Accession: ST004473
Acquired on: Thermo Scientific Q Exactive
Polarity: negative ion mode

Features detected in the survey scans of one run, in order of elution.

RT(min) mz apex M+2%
1.11 179.038 6.6e5 -
1.16 179.038 6.4e5 -
1.28 114.936 2.2e5 -
1.32 115.007 2.5e5 -
1.33 179.038 6.5e5 -
1.37 179.038 6.4e5 -
1.71 194.906 4.2e5 -
1.78 179.038 4.8e5 -
1.84 273.128 4.2e5 -
1.87 100.946 4.5e5 -
1.87 498.931 2.3e5 -
1.88 98.949 1.4e6 -
1.88 489.278 5.0e5 -
1.88 298.943 2.9e5 -
1.91 217.977 2.3e5 -
1.92 305.049 2.4e5 -
1.94 240.914 1.2e6 -
1.94 265.148 1.1e6 -
1.94 212.003 3.3e5 -
1.96 239.998 6.1e5 -
1.96 242.911 8.2e5 -
1.96 179.038 4.7e5 -
1.96 243.032 3.5e5 -
1.98 172.991 9.6e5 6
1.98 250.145 5.3e5 -
1.98 483.170 3.2e5 -
1.98 504.946 3.2e5 -
1.99 315.137 2.7e5 -
1.99 253.966 5.4e5 -
2.00 249.150 6.3e5 15
2.01 235.098 2.6e5 -
2.01 865.503 7.5e5 -
2.01 252.471 6.8e5 -
2.01 263.166 2.5e5 -
2.01 308.120 2.5e5 -
2.01 506.942 2.2e5 -
2.03 316.117 2.3e5 -
2.03 316.135 2.2e5 -
2.04 226.916 1.5e6 17
2.04 385.131 3.2e5 -
2.04 321.175 1.0e6 -
2.04 866.506 4.5e5 10
2.04 277.185 2.4e5 -
2.05 297.244 2.9e5 -
2.06 221.046 3.6e5 -
2.06 299.078 1.3e6 -
2.06 315.073 2.6e5 -
2.07 223.134 5.7e5 -
2.07 193.087 4.5e5 -
2.08 216.034 5.6e5 -
2.08 291.615 5.5e5 -
2.09 269.213 3.8e5 -
2.09 433.226 2.8e5 -
2.09 292.623 1.4e6 -
2.09 293.631 8.8e5 -
2.11 286.623 1.5e6 -
2.11 432.222 1.1e6 -
2.11 285.615 7.7e5 -
2.11 195.030 3.8e5 -
2.11 551.269 2.9e5 -
2.11 239.013 2.6e5 -
2.12 169.014 4.2e5 -
2.13 193.051 1.2e6 -
2.13 280.622 6.7e5 -
2.13 411.349 4.1e5 -
2.14 278.607 8.5e5 -
2.14 255.088 7.8e5 -
2.14 553.284 3.5e5 -
2.14 207.066 3.4e5 -
2.14 179.035 1.1e6 -
2.15 121.066 2.2e5 -
2.16 257.213 5.1e5 -
2.16 474.302 3.8e5 -
2.16 241.574 3.4e5 -
2.16 207.012 2.8e5 -
2.17 497.168 1.1e6 -
2.17 249.078 7.0e5 -
2.17 172.025 3.1e5 -
2.17 450.302 7.0e5 -
2.17 234.065 3.1e5 -
2.19 285.244 2.7e5 -
2.19 257.103 2.4e5 -
2.20 271.228 8.7e5 -
2.20 239.129 8.3e5 -
2.20 239.093 3.3e5 -
2.20 369.301 1.2e6 -
2.20 440.318 5.1e5 -
2.20 465.431 5.0e5 -
2.20 285.062 4.0e5 -
2.20 429.321 3.9e5 -
2.20 794.506 2.8e5 -
2.20 451.305 2.6e5 -
2.21 414.305 6.2e5 -
2.21 291.160 3.7e5 -
2.21 416.317 1.0e6 -
2.21 417.321 6.4e5 -
2.21 181.087 5.0e5 -
2.21 817.503 4.2e5 -
2.21 163.487 3.2e5 -
2.21 93.035 2.3e5 -
2.22 423.385 1.8e6 -
2.22 399.275 1.2e6 -
2.22 428.318 8.8e5 -
2.22 137.024 7.1e5 -
2.22 328.431 5.5e5 -
2.22 507.406 2.5e5 -
2.22 511.436 2.4e5 -
2.22 397.187 2.2e5 -
2.22 426.302 9.6e5 -
2.22 793.503 4.2e5 -
2.22 465.395 3.4e5 -
2.22 307.119 3.0e5 -
2.22 413.328 2.9e5 -
2.22 493.426 2.8e5 -
2.22 342.237 2.5e5 -
2.22 311.224 2.5e5 -
2.23 367.358 1.5e6 -
2.23 353.343 1.0e6 -
2.23 382.342 8.9e5 -
2.23 325.311 7.6e5 -
2.23 327.012 7.0e5 -
2.23 795.518 4.0e5 -
2.23 437.400 3.6e5 -
2.23 386.274 2.9e5 -
2.23 767.487 2.8e5 -
2.23 693.583 2.6e5 -
2.23 387.166 2.6e5 -
2.23 565.448 2.4e5 -
2.23 535.437 2.4e5 -
2.23 427.270 2.3e5 -
2.23 457.317 2.3e5 -
2.23 471.260 2.3e5 -
2.23 351.327 7.5e5 -
2.23 459.345 6.6e5 -
2.23 427.306 6.3e5 -
2.23 361.312 4.6e5 -
2.23 455.338 4.1e5 -
2.23 551.468 3.2e5 -
2.23 359.207 2.4e5 -
2.23 429.213 2.3e5 -
2.24 359.296 1.5e6 -
2.24 215.165 1.5e6 -
2.24 327.459 1.0e6 -
2.24 392.317 8.5e5 -
2.24 394.333 8.4e5 -
2.24 423.221 8.1e5 -
2.24 295.610 7.9e5 -
2.24 409.237 4.4e5 -
2.24 336.299 3.9e5 -
2.24 315.182 3.3e5 -
2.24 341.161 3.2e5 -
2.24 300.620 3.0e5 -
2.24 379.358 2.6e5 -
2.24 439.270 2.5e5 -
2.24 201.113 2.4e5 -
2.24 353.161 2.3e5 -
2.24 371.135 2.3e5 -
2.24 327.003 8.2e5 -
2.24 451.380 6.9e5 -
2.24 410.336 4.3e5 -
2.24 368.263 3.8e5 -
2.24 295.082 3.3e5 -
2.24 367.140 2.8e5 -
2.24 398.355 2.8e5 -
2.24 78.724 2.4e5 -
2.24 371.316 2.3e5 -
2.24 371.207 2.2e5 -
2.25 382.331 1.6e6 -
2.25 277.145 9.5e5 -
2.25 637.520 4.7e5 -
2.25 325.202 3.7e5 -
2.25 243.051 3.7e5 -
2.25 369.155 3.4e5 -
2.25 783.482 3.2e5 -
2.25 397.151 3.1e5 -
2.25 424.352 2.7e5 -
2.25 295.192 2.5e5 -
2.25 370.279 2.3e5 -
2.25 661.519 2.3e5 -
2.25 639.535 2.3e5 -
2.25 326.315 2.3e5 -
2.25 771.512 1.7e6 -
2.25 657.487 1.3e6 -
2.25 395.353 1.1e6 -
2.25 283.119 9.0e5 -
2.25 223.098 8.4e5 -
2.25 303.072 7.1e5 -
2.25 659.505 6.1e5 -
2.25 342.247 6.1e5 -
2.25 367.322 5.7e5 -
2.25 469.342 5.3e5 -
2.25 743.487 5.1e5 -
2.25 233.155 5.0e5 -
2.25 299.151 4.1e5 -
2.25 281.103 3.9e5 -
2.25 421.333 3.3e5 -
2.25 413.218 3.1e5 -
2.25 257.228 3.0e5 -
2.25 537.380 2.8e5 -
2.25 369.228 2.7e5 -
